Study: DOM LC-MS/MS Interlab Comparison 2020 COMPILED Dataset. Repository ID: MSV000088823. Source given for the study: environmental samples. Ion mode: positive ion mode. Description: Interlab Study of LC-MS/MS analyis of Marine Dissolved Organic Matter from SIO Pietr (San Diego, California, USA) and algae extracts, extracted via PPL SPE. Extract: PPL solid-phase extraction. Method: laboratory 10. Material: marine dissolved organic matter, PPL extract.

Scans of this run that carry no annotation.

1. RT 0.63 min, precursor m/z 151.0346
146.029 / 100.0, 147.030 / 10.2, 148.027 / 11.7

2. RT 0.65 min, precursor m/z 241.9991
144.984 / 9.1, 150.976 / 5.6, 153.009 / 83.9, 154.009 / 28.5, 154.967 / 12.6,
155.007 / 14.6, 162.994 / 100.0, 163.994 / 26.9, 164.990 / 25.1, 172.977 / 15.7,
173.978 / 9.3, 174.967 / 5.2, 181.003 / 26.8, 182.007 / 3.9, 182.998 / 9.5,
184.958 / 4.0, 190.987 / 94.6, 191.990 / 18.1, 192.983 / 19.4, 196.982 / 5.4,
200.972 / 10.6, 210.988 / 21.2, 218.983 / 50.7, 219.982 / 8.2, 220.981 / 9.4

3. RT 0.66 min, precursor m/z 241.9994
144.985 / 5.6, 150.976 / 4.6, 151.085 / 3.7, 153.009 / 56.8, 154.010 / 10.6,
154.968 / 8.4, 155.007 / 7.6, 160.962 / 3.5, 162.994 / 100.0, 163.994 / 17.7,
164.992 / 8.8, 172.976 / 7.5, 173.979 / 3.4, 178.970 / 8.5, 181.004 / 14.3,
182.006 / 3.5, 182.993 / 10.7, 186.010 / 6.0, 190.988 / 77.8, 191.990 / 18.8,
192.986 / 12.4, 200.972 / 10.4, 207.971 / 4.1, 209.001 / 4.1, 210.987 / 6.9,
218.983 / 46.6, 219.986 / 5.9, 220.981 / 7.1

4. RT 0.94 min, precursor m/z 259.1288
148.062 / 7.8, 149.070 / 11.4, 151.085 / 8.7, 153.065 / 17.7, 154.073 / 2.6,
155.057 / 2.4, 157.072 / 8.8, 163.086 / 8.2, 165.065 / 2.8, 166.073 / 10.0,
167.081 / 6.5, 168.065 / 5.5, 181.096 / 2.2, 183.075 / 23.0, 184.083 / 100.0,
185.090 / 14.0, 208.084 / 4.4, 212.079 / 4.0, 213.086 / 25.7, 214.092 / 4.6,
223.107 / 5.1, 244.105 / 11.0, 259.129 / 5.5

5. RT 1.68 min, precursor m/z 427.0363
154.048 / 7.6, 167.082 / 5.9, 185.098 / 5.0, 196.059 / 5.9, 200.079 / 5.0,
208.088 / 5.2, 212.054 / 10.1, 212.077 / 7.4, 213.122 / 5.1, 223.072 / 8.3,
223.109 / 6.4, 226.070 / 5.5, 237.086 / 5.9, 239.105 / 7.4, 240.112 / 5.1,
253.119 / 8.4, 254.090 / 11.1, 257.077 / 5.7, 269.113 / 100.0, 270.116 / 15.6,
271.128 / 47.9, 272.133 / 6.6, 283.130 / 6.2, 285.113 / 7.0, 299.123 / 18.1,
300.130 / 10.5, 346.097 / 5.3, 427.036 / 38.3

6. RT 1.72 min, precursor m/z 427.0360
154.051 / 9.3, 154.086 / 6.9, 176.069 / 8.1, 177.054 / 8.3, 182.083 / 6.3,
197.056 / 7.7, 199.114 / 9.5, 201.092 / 6.8, 204.064 / 6.4, 209.094 / 16.6,
237.085 / 7.6, 238.093 / 6.9, 251.100 / 9.4, 254.125 / 6.4, 257.080 / 6.6,
269.112 / 100.0, 270.116 / 11.2, 271.128 / 50.1, 272.133 / 6.6, 283.130 / 8.7,
285.108 / 13.0, 299.090 / 6.6, 299.125 / 21.1, 302.098 / 7.6, 304.114 / 6.5,
347.081 / 8.0, 425.193 / 6.7, 427.035 / 28.1

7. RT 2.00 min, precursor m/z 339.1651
150.055 / 10.1, 152.068 / 8.2, 153.065 / 18.0, 154.096 / 18.0, 157.101 / 9.1,
159.080 / 10.2, 163.074 / 7.1, 164.083 / 7.9, 173.058 / 7.4, 174.092 / 9.7,
187.073 / 7.2, 189.089 / 11.0, 197.054 / 8.5, 201.091 / 14.9, 202.085 / 7.1,
203.115 / 8.6, 208.096 / 7.6, 209.055 / 50.8, 216.098 / 7.0, 226.082 / 100.0,
227.084 / 12.9, 245.091 / 7.7, 249.174 / 7.1, 261.123 / 8.5, 267.180 / 6.8,
289.119 / 7.1, 321.155 / 7.5, 337.178 / 7.7

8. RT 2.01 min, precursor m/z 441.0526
152.070 / 8.3, 167.081 / 6.8, 168.064 / 6.3, 196.096 / 6.3, 199.075 / 9.8,
211.072 / 13.2, 223.108 / 13.6, 226.072 / 12.0, 237.084 / 7.8, 241.082 / 8.1,
243.093 / 6.5, 251.101 / 9.5, 253.120 / 7.1, 255.133 / 7.5, 259.097 / 9.0,
267.134 / 8.9, 268.105 / 7.9, 271.096 / 14.3, 271.127 / 9.9, 283.129 / 100.0,
284.132 / 19.7, 285.144 / 48.9, 286.147 / 8.1, 297.143 / 7.0, 299.126 / 6.5,
313.139 / 14.7, 359.121 / 6.6, 441.052 / 42.0

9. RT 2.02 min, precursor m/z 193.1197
147.052 / 4.8, 148.060 / 4.9, 149.069 / 36.5, 150.076 / 100.0, 151.080 / 7.9,
160.097 / 4.7, 161.071 / 11.6, 163.073 / 12.3, 164.056 / 6.0, 175.088 / 5.3,
177.088 / 17.9, 178.095 / 45.2, 191.103 / 4.6, 193.120 / 23.4

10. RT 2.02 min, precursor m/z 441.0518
184.097 / 5.8, 196.096 / 7.3, 205.098 / 5.5, 211.075 / 7.1, 211.108 / 6.7,
213.088 / 6.3, 223.107 / 13.5, 226.070 / 6.3, 227.104 / 5.2, 237.124 / 5.7,
239.103 / 5.6, 240.085 / 5.2, 241.120 / 7.0, 254.129 / 7.9, 258.097 / 6.7,
267.133 / 5.4, 268.106 / 9.2, 271.092 / 11.0, 283.129 / 100.0, 284.132 / 10.0,
285.143 / 55.0, 286.148 / 8.0, 297.142 / 5.7, 299.123 / 7.9, 313.140 / 16.4,
343.117 / 5.4, 439.208 / 6.4, 441.051 / 32.2

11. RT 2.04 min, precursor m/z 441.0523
152.070 / 14.5, 155.082 / 8.5, 160.097 / 7.4, 181.060 / 8.3, 193.089 / 10.2,
211.072 / 10.0, 226.070 / 11.5, 226.094 / 8.7, 227.104 / 9.5, 228.098 / 8.6,
234.075 / 9.2, 240.086 / 8.3, 241.122 / 8.1, 243.099 / 7.7, 251.103 / 10.6,
255.100 / 7.4, 268.106 / 8.5, 271.092 / 8.4, 272.097 / 8.1, 283.129 / 100.0,
284.134 / 21.7, 285.145 / 45.5, 297.146 / 8.7, 313.141 / 17.7, 314.144 / 9.9,
320.115 / 7.8, 329.102 / 11.5, 441.052 / 46.8

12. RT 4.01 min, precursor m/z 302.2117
186.127 / 2.2, 200.143 / 2.0, 201.152 / 4.3, 214.158 / 100.0, 215.162 / 13.1,
228.174 / 4.6, 229.182 / 71.9, 230.185 / 9.9, 286.046 / 2.8, 302.211 / 61.2
